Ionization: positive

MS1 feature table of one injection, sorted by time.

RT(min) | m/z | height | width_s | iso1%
16.94 | 565.196 | 2.9e1 | 7 | -
16.94 | 566.194 | 2.2e1 | 3 | -
16.94 | 714.652 | 2.1e1 | 4 | -
16.95 | 658.622 | 3.7e1 | 16 | -
16.95 | 548.508 | 3.5e1 | 5 | -
16.95 | 605.589 | 3.5e1 | 2 | -
16.95 | 603.561 | 3.2e1 | 6 | -
16.95 | 600.552 | 2.9e1 | 5 | -
16.95 | 508.941 | 1.7e1 | 4 | -
16.95 | 257.143 | 1.4e1 | 6 | -
16.95 | 559.374 | 1.3e1 | 4 | -
16.95 | 533.503 | 1.2e1 | 6 | -
16.96 | 670.632 | 2.9e1 | 9 | -
16.96 | 217.105 | 2.2e1 | 8 | -
16.96 | 730.710 | 2.1e1 | 4 | -
16.96 | 494.472 | 1.4e1 | 5 | -
16.96 | 343.990 | 1.1e1 | 4 | -
16.96 | 569.578 | 2.7e1 | 8 | -
16.96 | 593.399 | 1.9e1 | 6 | -
16.96 | 365.884 | 1.4e1 | 4 | -
16.97 | 304.973 | 2.6e1 | 3 | -
16.98 | 623.625 | 3.7e1 | 4 | -
16.98 | 663.660 | 3.2e1 | 5 | -
16.98 | 419.320 | 1.7e1 | 3 | -
16.98 | 639.670 | 1.5e1 | 4 | -
16.98 | 186.154 | 1.5e1 | 6 | -
16.98 | 545.374 | 1.1e1 | 3 | -
16.99 | 273.172 | 4.6e1 | 4 | -
16.99 | 674.658 | 4.2e1 | 4 | -
16.99 | 595.593 | 4.1e1 | 3 | -
16.99 | 579.566 | 3.9e1 | 6 | -
16.99 | 583.586 | 2.9e1 | 8 | -
16.99 | 498.911 | 2.0e1 | 4 | -
16.99 | 742.714 | 2.0e1 | 6 | -
16.99 | 558.501 | 1.9e1 | 5 | -
16.99 | 397.280 | 1.6e1 | 5 | -
16.99 | 170.098 | 1.3e1 | 10 | -
16.99 | 157.084 | 1.1e1 | 3 | -
17.00 | 536.511 | 4.1e1 | 5 | -
17.00 | 611.640 | 2.0e1 | 3 | -
17.01 | 624.647 | 4.7e1 | 6 | -
17.01 | 229.141 | 3.7e1 | 17 | -
17.01 | 414.267 | 3.1e1 | 2 | -
17.01 | 684.638 | 2.7e1 | 15 | -
17.01 | 731.731 | 1.7e1 | 4 | -
17.01 | 422.352 | 1.4e1 | 5 | -
17.01 | 660.646 | 5.2e1 | 6 | -
17.01 | 522.498 | 3.4e1 | 4 | -
17.01 | 613.542 | 3.3e1 | 5 | -
17.01 | 656.617 | 3.2e1 | 4 | -
17.01 | 700.675 | 3.0e1 | 3 | -
17.01 | 586.529 | 2.8e1 | 8 | -
17.01 | 760.761 | 2.0e1 | 6 | -
17.02 | 563.523 | 4.2e1 | 14 | -
17.02 | 588.546 | 4.2e1 | 8 | -
17.02 | 427.302 | 4.1e1 | 10 | -
17.02 | 523.509 | 2.8e1 | 4 | -
17.02 | 665.663 | 2.7e1 | 3 | -
17.02 | 546.505 | 2.7e1 | 11 | -
17.02 | 558.490 | 2.1e1 | 4 | -
17.02 | 236.984 | 1.5e1 | 6 | -
17.02 | 259.150 | 1.1e1 | 5 | -
17.03 | 554.566 | 4.6e1 | 3 | -
17.03 | 672.641 | 4.6e1 | 6 | 47
17.03 | 510.495 | 3.5e1 | 5 | -
17.03 | 551.532 | 3.5e1 | 7 | -
17.03 | 716.707 | 2.6e1 | 4 | -
17.03 | 497.485 | 1.1e1 | 5 | -
17.04 | 638.647 | 4.8e1 | 6 | -
17.04 | 649.657 | 3.8e1 | 3 | -
17.04 | 654.613 | 3.3e1 | 3 | -
17.04 | 607.469 | 1.6e1 | 3 | -
17.05 | 698.663 | 5.2e1 | 5 | -
17.05 | 595.594 | 4.2e1 | 5 | -
17.05 | 579.552 | 3.1e1 | 7 | -
17.05 | 304.979 | 2.6e1 | 3 | -
17.05 | 623.511 | 2.4e1 | 4 | -
17.06 | 577.545 | 3.5e1 | 10 | -
17.06 | 284.188 | 2.6e1 | 3 | -
17.06 | 304.304 | 1.9e1 | 6 | -
17.06 | 673.881 | 1.8e1 | 4 | -
17.06 | 576.405 | 1.3e1 | 5 | -
17.07 | 633.608 | 3.6e1 | 7 | -
17.07 | 533.481 | 2.7e1 | 8 | -
17.07 | 657.609 | 2.2e1 | 4 | -
17.07 | 690.678 | 5.3e1 | 5 | -
17.07 | 574.528 | 4.3e1 | 6 | -
17.07 | 531.403 | 3.2e1 | 4 | -
17.07 | 571.498 | 2.7e1 | 4 | -
17.07 | 471.333 | 2.3e1 | 16 | -
17.07 | 776.775 | 1.3e1 | 4 | -
17.08 | 589.544 | 4.5e1 | 9 | -
17.08 | 658.631 | 4.4e1 | 9 | -
17.08 | 484.478 | 2.0e1 | 2 | -
17.08 | 429.312 | 1.6e1 | 3 | -
17.09 | 607.594 | 5.3e1 | 11 | -
17.09 | 538.525 | 4.9e1 | 5 | -
17.09 | 498.896 | 3.8e1 | 3 | -
17.09 | 362.929 | 3.7e1 | 8 | -
17.09 | 510.502 | 3.3e1 | 4 | -
